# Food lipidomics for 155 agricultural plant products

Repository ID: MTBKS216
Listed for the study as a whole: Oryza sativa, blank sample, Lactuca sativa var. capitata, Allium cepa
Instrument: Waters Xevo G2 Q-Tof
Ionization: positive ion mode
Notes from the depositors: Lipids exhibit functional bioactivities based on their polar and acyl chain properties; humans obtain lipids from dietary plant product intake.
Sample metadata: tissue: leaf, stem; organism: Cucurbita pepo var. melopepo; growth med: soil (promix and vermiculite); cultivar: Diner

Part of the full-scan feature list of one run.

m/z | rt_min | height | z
209.118 | 0.32 | 5.4e2 | -
456.145 | 0.32 | 4.7e2 | -
226.152 | 0.32 | 4.1e2 | -
207.055 | 0.32 | 4.0e2 | -
151.092 | 0.32 | 3.1e2 | -
155.107 | 0.32 | 1.2e3 | -
440.256 | 0.32 | 8.2e2 | -
434.194 | 0.32 | 7.2e2 | -
154.086 | 0.32 | 6.9e2 | -
240.150 | 0.32 | 6.0e2 | -
227.130 | 0.32 | 4.5e2 | -
213.149 | 0.32 | 4.2e2 | -
137.096 | 0.32 | 4.0e2 | -
219.141 | 0.32 | 3.9e2 | -
211.170 | 0.33 | 1.2e3 | -
189.039 | 0.33 | 9.7e2 | -
463.192 | 0.33 | 7.4e2 | -
298.094 | 0.33 | 7.2e2 | -
487.071 | 0.33 | 6.8e2 | -
173.116 | 0.33 | 5.7e2 | -
241.145 | 0.33 | 4.6e2 | -
163.111 | 0.33 | 4.5e2 | -
457.228 | 0.33 | 3.6e2 | -
225.107 | 0.33 | 3.3e2 | -
279.156 | 0.33 | 3.1e2 | -
200.071 | 0.34 | 8.8e2 | -
268.104 | 0.34 | 6.0e2 | -
193.162 | 0.34 | 3.4e2 | -
195.136 | 0.34 | 8.6e2 | -
200.067 | 0.34 | 5.2e2 | -
269.171 | 0.34 | 5.0e2 | -
471.095 | 0.34 | 3.8e2 | -
171.147 | 0.35 | 1.2e3 | -
211.131 | 0.35 | 7.3e2 | -
471.085 | 0.35 | 6.8e2 | -
440.244 | 0.35 | 6.7e2 | -
539.290 | 0.35 | 6.1e2 | -
233.152 | 0.35 | 4.5e2 | -
442.258 | 0.35 | 4.0e2 | -
237.150 | 0.35 | 3.8e2 | -
249.145 | 0.35 | 3.8e2 | -
197.118 | 0.35 | 1.3e3 | -
226.146 | 0.35 | 1.0e3 | -
275.200 | 0.35 | 8.1e2 | -
211.136 | 0.35 | 5.9e2 | -
135.114 | 0.35 | 4.1e2 | -
442.268 | 0.35 | 3.6e2 | -
351.211 | 0.35 | 3.5e2 | -
184.100 | 0.36 | 7.0e2 | -
191.144 | 0.36 | 4.5e2 | -
195.104 | 0.36 | 3.1e2 | -
487.078 | 0.36 | 5.4e2 | -
163.132 | 0.36 | 4.2e2 | -
277.135 | 0.36 | 3.1e2 | -
254.132 | 0.36 | 1.2e3 | -
268.192 | 0.36 | 5.4e2 | -
226.184 | 0.36 | 5.3e2 | -
233.155 | 0.36 | 4.1e2 | -
359.171 | 0.36 | 3.6e2 | -
270.197 | 0.38 | 4.6e2 | -
269.176 | 0.38 | 4.4e2 | -
213.151 | 0.38 | 5.4e2 | -
267.192 | 0.38 | 4.3e2 | -
155.111 | 0.38 | 3.7e2 | -
183.139 | 0.38 | 3.2e2 | -
391.292 | 0.38 | 4.1e2 | -
180.104 | 0.39 | 3.7e2 | -
169.086 | 0.39 | 3.5e2 | -
576.353 | 0.39 | 3.0e2 | -
268.195 | 0.39 | 8.8e2 | -
178.123 | 0.39 | 5.7e2 | -
251.164 | 0.39 | 4.8e2 | -
155.102 | 0.39 | 4.5e2 | -
539.296 | 0.40 | 1.1e3 | -
226.151 | 0.40 | 6.6e2 | -
147.928 | 0.40 | 5.0e2 | -
241.144 | 0.40 | 4.4e2 | -
541.301 | 0.40 | 3.7e2 | -
157.089 | 0.40 | 3.6e2 | -
118.088 | 0.40 | 3.6e2 | -
147.932 | 0.41 | 8.8e2 | -
155.972 | 0.41 | 3.5e2 | -
574.339 | 0.41 | 5.9e2 | 1
226.190 | 0.41 | 4.8e2 | -
213.143 | 0.41 | 3.9e2 | -
541.316 | 0.41 | 3.8e2 | -
209.152 | 0.41 | 3.3e2 | -
239.156 | 0.42 | 3.1e2 | -
235.171 | 0.42 | 5.4e2 | -
228.195 | 0.42 | 5.9e2 | -
195.132 | 0.43 | 6.4e2 | -
267.176 | 0.43 | 9.6e2 | -
283.183 | 0.43 | 8.6e2 | -
211.130 | 0.43 | 3.8e2 | -
226.177 | 0.43 | 3.2e2 | -
181.122 | 0.44 | 1.3e3 | -
283.153 | 0.44 | 4.7e2 | -
268.190 | 0.44 | 1.3e3 | -
182.987 | 0.44 | 5.3e2 | -
185.109 | 0.45 | 3.1e2 | -
